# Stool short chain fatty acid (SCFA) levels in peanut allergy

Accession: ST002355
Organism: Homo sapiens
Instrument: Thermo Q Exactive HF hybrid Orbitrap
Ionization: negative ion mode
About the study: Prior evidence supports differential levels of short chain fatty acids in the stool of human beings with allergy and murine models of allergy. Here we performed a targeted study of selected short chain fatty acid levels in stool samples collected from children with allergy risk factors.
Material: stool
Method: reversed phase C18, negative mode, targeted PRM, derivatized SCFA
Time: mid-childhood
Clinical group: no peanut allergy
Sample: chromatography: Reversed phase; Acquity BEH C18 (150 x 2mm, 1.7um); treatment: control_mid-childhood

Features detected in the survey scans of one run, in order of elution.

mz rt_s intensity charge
272.081 552 1.0e5 1
299.100 552 9.4e4 1
332.995 552 2.6e4 -
236.104 553 1.6e6 1
183.004 553 1.1e5 1
262.912 553 2.7e4 -
215.010 554 4.4e4 -
313.166 555 8.0e4 1
359.154 555 1.5e5 -
458.071 556 2.0e5 1
343.138 556 1.6e5 1
282.134 556 6.8e4 -
215.010 556 5.4e4 -
307.051 556 5.0e4 -
349.081 556 3.6e4 -
337.057 556 3.2e4 -
352.080 556 3.1e4 -
496.123 556 2.6e4 -
333.177 556 2.6e4 -
245.160 557 7.5e7 1
281.137 557 7.0e6 1
308.156 557 1.8e6 1
491.329 557 8.8e5 1
246.158 557 7.6e5 1
313.148 557 5.0e5 1
342.051 557 2.2e5 -
390.083 557 1.9e5 1
290.160 557 1.1e5 -
347.086 557 9.5e4 -
489.316 557 5.5e4 -
345.057 557 4.3e4 -
284.131 557 2.7e4 -
448.042 557 2.6e4 -
291.166 557 8.5e5 1
490.323 557 2.1e5 -
297.113 557 6.6e4 -
343.128 557 5.4e4 -
380.055 557 5.2e4 -
229.165 557 5.0e4 -
372.902 557 3.2e4 -
244.154 557 1.0e7 -
282.128 557 2.5e5 -
242.177 557 2.1e5 1
344.049 557 1.6e5 -
363.097 557 1.0e5 -
375.224 557 8.0e4 -
343.059 557 6.5e4 -
312.142 557 6.2e4 -
381.136 557 3.5e4 -
342.131 557 3.5e4 -
341.045 557 3.3e4 -
243.148 558 1.3e6 -
280.131 558 9.1e5 -
307.150 558 2.5e5 -
335.193 558 8.4e4 -
457.065 558 3.3e4 -
370.026 558 5.2e4 -
372.023 558 2.7e4 -
309.154 558 3.8e4 -
306.144 558 3.6e4 -
208.072 558 2.5e4 -
242.142 559 2.1e5 -
279.125 559 1.1e5 -
346.047 559 3.7e4 -
170.943 559 8.2e4 -
236.104 561 1.9e6 1
272.081 561 1.2e5 1
299.100 561 1.0e5 1
332.995 561 3.0e4 -
215.010 561 3.0e4 -
315.124 561 2.6e4 1
349.938 562 2.6e4 -
308.125 563 3.7e4 -
409.091 563 5.2e4 1
205.839 563 3.4e4 -
225.149 564 9.8e4 1
357.175 565 1.9e5 1
207.836 566 3.4e4 -
331.080 566 3.0e5 1
394.076 566 7.1e4 1
367.057 566 4.7e4 1
377.086 566 2.7e4 -
298.156 568 2.4e5 -
192.928 568 1.3e5 -
371.154 568 9.4e4 1
300.099 569 4.9e4 1
308.125 569 3.2e4 -
427.101 569 2.9e5 1
355.122 569 2.6e4 -
337.073 570 3.8e4 -
269.086 571 3.8e5 1
355.159 571 6.2e4 -
353.116 572 1.5e5 1
363.988 572 3.9e4 -
315.139 572 3.7e4 -
336.014 572 2.3e5 -
452.033 572 2.1e5 1
297.128 572 1.1e5 -
341.048 572 1.0e5 -
331.019 572 3.9e4 -
